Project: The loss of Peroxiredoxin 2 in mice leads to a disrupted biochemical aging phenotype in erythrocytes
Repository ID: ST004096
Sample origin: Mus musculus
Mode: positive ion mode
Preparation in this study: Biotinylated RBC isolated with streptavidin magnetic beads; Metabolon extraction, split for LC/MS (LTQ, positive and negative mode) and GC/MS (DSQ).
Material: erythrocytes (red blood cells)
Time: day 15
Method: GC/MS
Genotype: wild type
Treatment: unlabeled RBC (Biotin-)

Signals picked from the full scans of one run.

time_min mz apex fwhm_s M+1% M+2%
3.30 145.6 7.2e4 3 - -
3.31 99.9 2.6e5 2 - -
3.31 196.2 1.8e5 2 24 20
3.31 133.1 1.7e5 2 - -
3.31 90.0 1.3e5 2 - -
3.32 119.2 9.7e4 4 - -
3.32 87.1 7.4e4 3 - -
3.32 103.0 7.3e4 3 - -
3.33 206.5 1.9e5 1 - -
3.34 103.9 1.3e5 1 - -
3.34 85.3 8.8e4 2 - -
3.35 143.1 2.8e5 1 - -
3.35 142.6 1.7e5 2 - -
3.35 99.1 1.3e5 1 - -
3.37 189.2 2.0e5 2 - -
3.37 52.1 1.8e5 1 - -
3.37 67.1 1.5e5 2 - -
3.37 202.4 1.3e5 1 - -
3.37 132.2 1.2e5 1 - -
3.37 130.4 1.2e5 2 - -
3.37 51.1 1.1e5 1 - -
3.37 186.8 7.7e4 2 - -
3.37 113.1 1.9e5 1 - -
3.37 133.1 1.8e5 2 - -
3.37 96.1 1.1e5 1 - -
3.37 202.0 6.5e4 1 - -
3.38 190.2 1.1e5 3 - -
3.38 206.2 9.3e4 3 - -
3.38 78.9 8.8e4 2 - -
3.38 283.1 8.5e4 1 - -
3.38 200.1 1.3e5 1 23 -
3.38 121.0 7.5e4 1 - -
3.38 119.0 7.3e4 2 - -
3.39 99.3 3.2e5 1 - -
3.39 84.1 1.8e5 3 - -
3.39 205.4 7.6e4 1 - -
3.40 67.1 1.4e5 1 - -
3.41 156.8 2.6e5 1 - -
3.41 128.1 1.3e5 1 - -
3.41 282.1 1.2e5 2 - -
3.41 88.1 1.1e5 1 - -
3.41 113.3 8.9e4 1 - -
3.41 155.2 8.4e4 1 - -
3.41 62.1 7.6e4 1 - -
3.41 126.0 7.6e4 1 - -
3.41 132.2 1.5e5 1 - -
3.41 114.3 1.5e5 1 - -
3.41 141.1 1.5e5 1 - -
3.41 53.1 1.3e5 1 - -
3.41 89.1 1.1e5 1 - -
3.41 63.1 9.8e4 2 - -
3.41 65.6 7.4e4 1 - -
3.41 98.2 6.9e4 2 - -
3.42 191.7 2.8e5 3 - -
3.42 242.1 9.7e4 1 - -
3.42 119.4 6.5e4 2 - -
3.42 266.3 7.1e4 2 - -
3.43 267.1 1.5e5 1 - -
3.43 66.2 1.0e5 3 - -
3.43 265.0 6.3e4 2 - -
3.44 280.8 1.3e5 1 - -
3.44 156.9 7.1e4 2 - -
3.44 157.4 1.5e5 1 - -
3.44 98.1 6.7e4 1 - -
3.45 128.2 9.7e4 2 - -
3.47 146.5 2.1e5 1 - -
3.47 190.6 9.7e4 1 - -
3.48 205.4 6.5e4 2 - -
3.49 50.6 7.6e4 1 - -
3.49 171.2 1.8e5 2 - -
3.49 168.7 7.8e4 1 - -
3.49 283.2 6.3e4 1 - -
3.49 132.1 1.7e5 1 - -
3.49 187.6 1.6e5 2 - -
3.49 133.1 1.3e5 5 - -
3.49 119.1 1.2e5 1 - -
3.50 84.3 2.3e5 1 - -
3.50 118.1 1.7e5 1 - -
3.50 88.0 1.7e5 1 - -
3.50 128.2 1.4e5 1 - -
3.50 93.0 6.2e4 2 - -
3.50 237.2 1.7e5 1 - -
3.51 51.9 9.3e4 2 - -
3.51 53.2 1.7e5 1 - -
3.51 111.2 1.3e5 2 - -
3.51 68.1 3.0e5 1 - -
3.51 52.2 1.3e5 1 - -
3.51 67.0 7.9e4 3 - -
3.53 162.1 2.0e5 1 - -
3.53 208.3 9.5e4 2 - -
3.53 150.7 8.3e4 1 - -
3.54 151.1 3.2e5 1 - -
3.54 178.1 2.6e5 1 18 13
3.54 206.5 1.9e5 2 - -
3.54 130.6 8.0e4 2 - -
3.54 152.0 7.0e4 2 - -
3.54 150.1 6.2e4 2 - -
3.54 186.3 1.8e5 1 - -
3.54 169.3 1.8e5 1 - -
3.54 168.6 1.2e5 2 - -
3.55 96.1 1.5e5 2 - -
3.55 63.1 1.4e5 1 - -
3.55 78.9 9.4e4 2 - -
3.55 168.3 6.7e4 1 - -
3.55 65.2 1.6e5 2 - -
3.56 99.1 3.2e5 1 - -
3.56 87.1 3.2e5 1 - -
3.56 53.1 1.9e5 1 - -
3.56 88.1 1.6e5 1 - -
3.56 154.2 1.6e5 1 - -
3.56 112.1 1.6e5 1 - -
3.56 155.0 1.6e5 2 - -
3.56 127.0 1.3e5 1 - -
3.56 82.1 1.1e5 1 - -
3.56 62.1 6.2e4 1 - -
3.56 68.1 3.1e5 1 - -
3.56 129.1 2.6e5 1 - -
3.56 140.2 1.9e5 1 - -
3.56 97.1 1.9e5 1 - -
3.56 51.0 1.6e5 1 - -
3.56 131.1 1.2e5 2 - -
3.56 117.1 1.1e5 1 - -
3.56 82.9 1.1e5 2 - -
3.56 126.1 1.0e5 1 - -
3.56 79.2 1.0e5 1 - -
3.56 175.2 6.5e4 2 - -
3.56 66.2 1.1e5 3 - -
3.57 283.2 6.7e4 2 - -
3.58 91.2 7.4e4 2 - -
3.58 119.2 6.9e4 2 - -
3.59 282.1 1.2e5 2 - -
3.59 177.1 6.4e4 1 - -
3.60 206.0 7.0e4 3 - -
3.61 71.6 1.3e5 1 - -
3.61 221.1 7.5e4 1 - -
3.61 187.4 6.9e4 1 - -
3.62 119.3 8.0e4 3 - -
3.62 280.6 7.9e4 2 - -
3.63 120.0 2.1e5 3 - -
3.63 104.9 3.1e5 1 - -
3.63 91.1 6.2e4 1 - -
3.64 209.1 1.1e5 4 - -
3.64 67.0 8.7e4 2 - -
3.64 51.1 7.7e4 2 - -
3.64 67.1 1.0e5 2 - -
3.64 283.1 8.9e4 1 - -
3.65 66.1 9.7e4 2 - -
3.65 96.2 6.4e4 2 - -
3.65 68.3 9.0e4 2 - -
3.65 52.1 6.2e4 5 - -
3.66 70.1 2.5e5 2 - -
3.66 144.2 9.8e4 5 - -
3.66 145.1 1.3e5 3 - -
3.66 148.2 1.1e5 3 - -
3.66 220.9 6.5e4 2 - -
3.67 157.2 9.0e4 1 - -
3.67 101.1 8.4e4 2 - -
3.67 100.1 1.5e5 4 - -
3.67 173.2 1.3e5 1 14 -
3.67 102.1 9.2e4 3 - -
3.67 156.1 8.4e4 1 - -
3.68 146.2 1.4e5 3 - -
3.68 114.3 9.6e4 1 - -
3.68 60.1 7.4e4 2 - -
3.69 208.1 2.8e5 1 - -
3.69 145.5 8.2e4 3 - -
3.70 265.1 2.7e5 1 - -
3.70 249.0 2.0e5 1 21 -
3.70 105.1 1.9e5 1 - -
3.70 193.1 1.8e5 1 - -
3.70 251.1 8.6e4 1 - -
3.70 279.3 8.4e4 1 - -
3.70 121.0 6.6e4 1 - -
3.70 280.2 1.8e5 2 - -
3.70 266.0 9.0e4 1 - -
3.70 252.2 8.2e4 1 - -
3.71 54.2 8.6e4 1 - -
3.71 249.3 8.2e4 2 - -
3.71 95.9 7.9e4 3 - -
3.71 148.1 1.8e5 2 - -
3.71 190.1 1.4e5 1 - -
3.71 224.5 9.5e4 1 - -
3.71 170.2 7.9e4 2 - -
3.71 82.9 6.5e4 2 - -
3.72 262.2 3.1e5 1 - -
3.72 206.2 3.1e5 1 - -
3.72 131.2 2.3e5 2 - -
3.72 174.1 2.3e5 1 - -
3.72 146.2 1.9e5 2 - -
3.72 117.1 1.6e5 1 - -
3.72 209.1 1.5e5 3 - -
3.72 115.0 1.4e5 1 - -
3.72 119.0 1.3e5 2 - -
3.72 116.1 1.1e5 1 - -
3.72 204.4 1.1e5 2 - -
3.72 103.0 9.9e4 2 - -
3.72 95.1 9.7e4 1 - -
3.72 247.2 7.8e4 1 - -
3.72 190.7 2.8e5 2 - -
3.72 261.4 1.4e5 1 - -
